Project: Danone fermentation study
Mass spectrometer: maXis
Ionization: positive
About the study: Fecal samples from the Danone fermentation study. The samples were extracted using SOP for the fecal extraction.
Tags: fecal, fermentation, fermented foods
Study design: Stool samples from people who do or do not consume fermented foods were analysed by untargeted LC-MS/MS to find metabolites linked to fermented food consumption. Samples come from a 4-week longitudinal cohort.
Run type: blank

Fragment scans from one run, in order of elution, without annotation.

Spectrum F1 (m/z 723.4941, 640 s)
87.044  14 | 99.079  5 | 322.216  4 | 337.098  5 | 587.543  4 | 655.432  4 | 685.436  100 | 686.435  33 | 706.149  4 | 706.814  4 | 719.989  5 | 720.462  4 | 721.446  7 | 721.504  19 | 723.501  9

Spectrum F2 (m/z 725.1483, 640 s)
81.031  5 | 132.984  4 | 158.964  4 | 203.128  12 | 296.201  4 | 306.181  5 | 337.101  10 | 505.333  5 | 563.405  4 | 649.409  5 | 685.436  100 | 686.364  5 | 686.441  48 | 687.446  8 | 703.463  5 | 706.150  6 | 706.508  5 | 706.826  12 | 721.500  9 | 722.498  8 | 722.604  4 | 723.161  18 | 723.432  6 | 723.499  24 | 723.598  9 | 725.146  74

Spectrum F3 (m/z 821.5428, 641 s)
87.042  11 | 203.133  11 | 233.180  11 | 344.226  7 | 426.277  9 | 452.282  9 | 465.298  7 | 613.734  7 | 660.442  8 | 676.622  7 | 685.426  9 | 713.981  10 | 785.545  9 | 798.577  7 | 806.570  7 | 817.205  7 | 818.017  8 | 818.333  7 | 818.576  21 | 818.661  10 | 818.913  10 | 819.384  8 | 819.595  15 | 819.892  42 | 819.965  8 | 821.547  100

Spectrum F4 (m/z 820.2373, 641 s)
87.043  50 | 104.078  18 | 153.138  13 | 226.957  15 | 227.124  15 | 229.144  17 | 293.712  13 | 331.229  13 | 367.143  13 | 750.489  14 | 765.492  14 | 786.535  15 | 787.040  17 | 788.076  17 | 789.459  14 | 801.042  14 | 803.913  15 | 807.798  16 | 815.546  18 | 816.064  55 | 816.361  14 | 816.572  100 | 817.070  25 | 817.593  15 | 817.735  15 | 818.232  17 | 818.585  51 | 820.226  48

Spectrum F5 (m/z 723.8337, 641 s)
87.041  13 | 101.073  6 | 101.096  5 | 117.092  5 | 175.136  5 | 200.117  4 | 301.707  4 | 337.107  7 | 505.329  5 | 663.452  6 | 685.434  100 | 686.363  4 | 686.439  34 | 687.463  5 | 703.435  4 | 705.450  7 | 706.148  5 | 720.004  7 | 720.165  5 | 720.472  5 | 721.501  22 | 721.580  5

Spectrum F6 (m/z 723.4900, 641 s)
81.029  7 | 87.042  33 | 101.095  6 | 117.088  7 | 145.089  5 | 175.129  5 | 234.180  5 | 261.169  6 | 345.731  8 | 568.883  5 | 663.467  8 | 664.451  9 | 685.344  7 | 685.434  100 | 686.441  41 | 687.448  5 | 717.505  6 | 719.496  9 | 719.994  5 | 720.481  6 | 720.982  10 | 721.510  22 | 721.608  5 | 721.825  5

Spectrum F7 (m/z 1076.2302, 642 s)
87.043  10 | 88.045  4 | 262.157  5 | 362.935  5 | 371.245  6 | 394.749  6 | 399.228  4 | 522.889  4 | 531.295  4 | 642.452  4 | 650.416  4 | 714.469  4 | 804.064  6 | 805.533  6 | 1046.736  4 | 1047.739  8 | 1050.402  4 | 1052.713  6 | 1053.234  8 | 1053.736  6 | 1054.221  5 | 1070.844  4 | 1072.251  4 | 1073.254  30 | 1073.649  5 | 1073.746  38 | 1074.242  18 | 1076.233  100

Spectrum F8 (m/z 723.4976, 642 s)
81.030  12 | 87.042  33 | 175.133  9 | 215.127  7 | 229.142  13 | 296.191  7 | 315.216  6 | 588.396  6 | 603.408  6 | 663.446  8 | 685.372  8 | 685.436  100 | 686.446  40 | 687.445  13 | 709.468  10 | 711.547  6 | 720.154  11 | 720.478  8 | 721.441  6 | 721.505  16 | 721.834  12

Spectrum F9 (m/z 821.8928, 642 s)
81.030  7 | 87.031  4 | 87.046  7 | 99.063  5 | 203.127  7 | 244.173  5 | 287.186  5 | 315.207  6 | 337.107  7 | 463.558  5 | 558.146  5 | 567.862  5 | 588.386  4 | 598.410  5 | 681.795  5 | 727.272  4 | 762.533  4 | 777.548  5 | 787.030  4 | 801.557  4 | 806.232  6 | 806.662  6 | 818.579  10 | 819.562  7 | 819.884  15 | 819.937  8 | 820.247  25 | 821.890  100

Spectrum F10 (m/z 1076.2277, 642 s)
81.030  6 | 82.945  5 | 87.030  8 | 87.042  15 | 203.134  10 | 282.804  4 | 337.100  4 | 338.110  4 | 365.128  5 | 429.303  5 | 456.910  4 | 490.081  5 | 649.437  5 | 661.457  4 | 706.455  4 | 1037.696  4 | 1046.728  5 | 1052.732  7 | 1053.012  6 | 1053.751  6 | 1055.719  5 | 1073.163  4 | 1073.246  11 | 1073.762  25 | 1073.989  4 | 1074.263  21 | 1074.725  5 | 1076.233  100

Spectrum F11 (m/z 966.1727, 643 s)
81.069  10 | 108.044  7 | 115.072  8 | 175.129  7 | 206.125  12 | 295.188  9 | 337.098  8 | 356.056  10 | 458.699  8 | 523.110  8 | 699.505  10 | 748.920  7 | 783.518  8 | 830.090  7 | 875.537  9 | 908.297  8 | 930.623  10 | 932.151  17 | 942.628  9 | 943.160  8 | 959.170  8 | 961.647  14 | 962.209  12 | 963.122  12 | 963.181  26 | 963.680  27 | 964.178  17 | 966.164  100

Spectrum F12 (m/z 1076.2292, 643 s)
87.043  3 | 115.077  4 | 234.177  3 | 244.170  4 | 258.165  5 | 286.166  2 | 365.125  3 | 417.253  3 | 522.086  2 | 602.931  3 | 724.792  3 | 769.174  2 | 822.251  3 | 911.535  3 | 960.632  3 | 989.691  2 | 1001.215  3 | 1032.851  3 | 1050.037  3 | 1052.730  5 | 1053.733  5 | 1071.795  3 | 1073.257  20 | 1073.664  4 | 1073.749  18 | 1074.259  21 | 1074.418  2 | 1076.230  100

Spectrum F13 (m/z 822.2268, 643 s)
87.042  22 | 90.978  5 | 234.001  5 | 257.109  8 | 315.201  13 | 327.863  6 | 365.140  7 | 445.279  5 | 475.295  8 | 533.356  7 | 543.238  5 | 545.365  8 | 580.098  6 | 612.435  5 | 657.375  7 | 685.444  9 | 785.523  6 | 801.063  6 | 805.532  6 | 806.216  9 | 806.543  8 | 818.583  7 | 818.915  7 | 819.087  6 | 819.902  13 | 820.237  28 | 820.577  44 | 822.221  100

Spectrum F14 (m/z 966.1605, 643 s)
157.124  9 | 201.115  6 | 215.163  8 | 297.277  6 | 527.311  7 | 640.102  8 | 640.410  7 | 681.220  6 | 786.051  6 | 828.709  6 | 830.885  7 | 873.611  8 | 884.626  10 | 932.142  10 | 942.652  22 | 943.094  6 | 943.176  10 | 961.649  11 | 961.712  7 | 962.200  12 | 962.624  7 | 962.963  7 | 963.169  19 | 963.702  21 | 963.781  8 | 964.184  13 | 964.606  6 | 966.162  100

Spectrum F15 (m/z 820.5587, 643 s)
87.043  23 | 157.120  24 | 200.120  21 | 347.872  19 | 417.239  21 | 487.328  25 | 493.355  19 | 587.551  21 | 597.902  18 | 619.420  18 | 684.455  19 | 685.419  26 | 686.772  24 | 699.474  18 | 711.383  21 | 719.480  25 | 806.564  31 | 813.598  22 | 816.544  22 | 816.603  33 | 817.094  40 | 817.463  24 | 817.538  37 | 818.095  20 | 818.247  25 | 818.565  41 | 818.917  20 | 820.568  100

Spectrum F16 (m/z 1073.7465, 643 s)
81.030  21 | 87.042  100 | 158.963  27 | 206.999  17 | 314.216  20 | 337.109  19 | 365.111  19 | 385.469  22 | 618.399  22 | 646.938  17 | 686.807  17 | 803.897  22 | 812.555  19 | 895.273  22 | 913.146  19 | 994.914  17 | 1014.122  34 | 1052.711  22 | 1053.222  17 | 1053.752  18 | 1054.227  37 | 1062.490  24 | 1069.717  24 | 1070.422  22 | 1071.218  21 | 1071.281  20 | 1071.798  20 | 1073.753  79

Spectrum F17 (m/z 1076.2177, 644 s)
87.042  6 | 203.124  5 | 204.139  2 | 241.048  2 | 337.087  3 | 337.109  2 | 338.091  3 | 343.217  4 | 417.243  5 | 516.339  2 | 533.316  3 | 584.402  2 | 632.113  2 | 883.338  2 | 918.622  2 | 961.567  2 | 961.674  2 | 966.134  2 | 1001.712  3 | 1026.458  2 | 1047.705  2 | 1052.732  2 | 1053.210  4 | 1066.720  2 | 1073.251  18 | 1073.745  33 | 1074.246  15 | 1076.225  100

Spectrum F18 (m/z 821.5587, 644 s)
87.043  11 | 115.079  8 | 173.112  7 | 226.952  11 | 229.141  7 | 258.171  9 | 276.841  7 | 337.098  11 | 359.164  10 | 475.280  8 | 568.754  7 | 574.392  8 | 588.886  9 | 678.419  7 | 685.440  11 | 743.007  9 | 787.041  18 | 806.222  9 | 817.580  13 | 817.691  8 | 818.233  17 | 818.585  22 | 818.913  12 | 819.251  10 | 819.603  11 | 819.759  8 | 819.893  35 | 821.550  100

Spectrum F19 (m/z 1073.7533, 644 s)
87.041  35 | 157.119  23 | 226.955  15 | 232.202  14 | 261.165  21 | 337.101  19 | 343.212  15 | 347.001  14 | 418.228  13 | 515.321  17 | 649.373  24 | 652.460  17 | 725.168  17 | 803.547  15 | 904.307  17 | 920.719  13 | 931.695  16 | 939.607  20 | 1023.718  16 | 1053.587  17 | 1053.702  24 | 1055.782  18 | 1068.556  18 | 1069.703  15 | 1070.246  15 | 1070.760  26 | 1071.259  24 | 1073.748  100

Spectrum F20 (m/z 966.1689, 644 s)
87.041  8 | 135.076  8 | 245.025  8 | 309.126  9 | 363.925  12 | 365.135  8 | 468.308  7 | 480.338  9 | 588.565  7 | 899.297  8 | 921.659  9 | 922.629  9 | 928.400  9 | 931.179  8 | 931.636  10 | 943.150  13 | 946.182  8 | 946.901  8 | 961.728  10 | 962.294  13 | 962.674  8 | 963.112  9 | 963.172  14 | 963.262  9 | 963.627  8 | 963.692  29 | 964.413  14 | 966.159  100

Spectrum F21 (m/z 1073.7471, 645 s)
81.029  14 | 87.041  48 | 175.133  13 | 203.128  15 | 211.134  15 | 244.092  13 | 298.972  14 | 321.221  14 | 329.196  13 | 341.191  24 | 467.097  13 | 545.370  13 | 662.859  15 | 861.263  13 | 873.593  14 | 902.838  13 | 907.302  14 | 998.678  15 | 1014.060  13 | 1024.264  14 | 1053.220  17 | 1053.299  17 | 1053.742  24 | 1070.777  32 | 1071.287  29 | 1071.717  20 | 1071.786  24 | 1073.734  100

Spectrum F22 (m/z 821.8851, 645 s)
87.041  21 | 115.075  7 | 145.089  6 | 166.107  5 | 203.132  11 | 258.161  6 | 261.176  6 | 337.108  6 | 359.209  8 | 366.144  5 | 414.269  8 | 568.885  6 | 685.439  9 | 786.546  16 | 803.578  5 | 817.354  5 | 818.236  5 | 818.579  10 | 818.769  6 | 819.238  14 | 819.517  5 | 819.901  16 | 820.238  21 | 821.885  100

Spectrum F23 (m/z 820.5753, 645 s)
87.040  90 | 101.099  23 | 226.949  21 | 229.143  37 | 234.241  28 | 296.207  32 | 316.191  25 | 342.195  23 | 379.250  24 | 503.327  21 | 591.366  27 | 649.383  25 | 655.388  23 | 685.459  21 | 765.489  32 | 785.516  21 | 787.034  22 | 787.523  35 | 798.770  22 | 816.571  100 | 816.972  34 | 817.063  66 | 817.435  25 | 818.254  28 | 818.411  25 | 818.591  56

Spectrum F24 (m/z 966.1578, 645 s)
99.079  10 | 157.121  17 | 219.024  5 | 371.235  5 | 435.818  8 | 469.318  5 | 525.826  7 | 559.506  7 | 562.026  6 | 567.375  10 | 747.063  5 | 819.372  7 | 819.770  5 | 901.579  5 | 914.543  5 | 922.029  6 | 922.592  10 | 923.642  5 | 931.120  8 | 943.155  25 | 961.666  9 | 962.150  12 | 962.659  8 | 962.989  8 | 963.333  7 | 963.676  15 | 964.173  16 | 966.159  100

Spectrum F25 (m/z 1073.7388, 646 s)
87.043  24 | 117.090  9 | 200.121  20 | 215.145  20 | 261.069  10 | 311.274  8 | 341.191  9 | 505.085  8 | 557.397  11 | 567.327  19 | 586.907  8 | 591.391  9 | 631.404  8 | 670.443  10 | 731.078  9 | 822.239  9 | 828.544  10 | 898.270  13 | 899.637  13 | 987.934  9 | 1052.702  9 | 1053.242  22 | 1054.237  15 | 1055.772  9 | 1067.196  9 | 1069.605  12 | 1071.792  18 | 1073.751  100

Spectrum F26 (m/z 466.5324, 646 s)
91.976  3 | 101.072  3 | 133.083  3 | 135.002  5 | 144.983  3 | 158.971  4 | 170.016  6 | 184.888  4 | 206.881  5 | 212.236  3 | 226.950  2 | 228.984  5 | 230.969  3 | 242.283  3 | 311.187  3 | 315.157  3 | 329.050  4 | 329.915  3 | 330.241  4 | 337.099  3 | 351.184  2 | 377.169  3 | 389.127  3 | 401.006  2 | 421.351  5 | 461.687  3 | 464.993  6 | 466.534  100

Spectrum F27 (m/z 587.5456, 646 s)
99.077  2 | 135.099  2 | 157.083  2 | 216.917  2 | 219.020  2 | 242.157  2 | 242.281  2 | 247.198  2 | 284.261  2 | 301.130  2 | 326.141  2 | 337.073  2 | 354.996  2 | 365.117  2 | 388.728  2 | 393.862  2 | 422.959  2 | 442.436  3 | 516.325  2 | 522.378  2 | 548.997  3 | 554.876  2 | 561.519  2 | 584.078  4 | 584.415  5 | 585.433  4 | 585.527  3 | 587.545  100

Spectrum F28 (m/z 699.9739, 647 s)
81.031  12 | 99.042  7 | 99.082  15 | 175.135  11 | 226.944  15 | 248.167  7 | 311.290  10 | 319.151  8 | 331.229  10 | 337.103  11 | 371.219  8 | 389.280  9 | 417.256  9 | 447.305  9 | 489.002  7 | 612.915  15 | 619.895  7 | 636.886  7 | 646.401  9 | 652.416  7 | 667.010  8 | 669.426  7 | 680.711  7 | 696.477  7 | 697.518  10 | 698.463  96 | 699.983  100

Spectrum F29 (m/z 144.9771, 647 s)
121.965  100 | 131.962  12 | 144.981  23

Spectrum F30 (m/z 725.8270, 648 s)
81.030  5 | 87.042  12 | 101.092  6 | 117.090  9 | 159.138  3 | 233.176  3 | 267.178  6 | 273.199  3 | 325.214  3 | 353.901  3 | 374.246  4 | 612.919  3 | 680.232  3 | 685.433  46 | 686.438  27 | 687.441  4 | 718.510  3 | 722.162  3 | 722.512  5 | 723.158  21 | 723.495  26 | 723.833  24 | 724.176  16 | 724.260  4 | 725.828  100
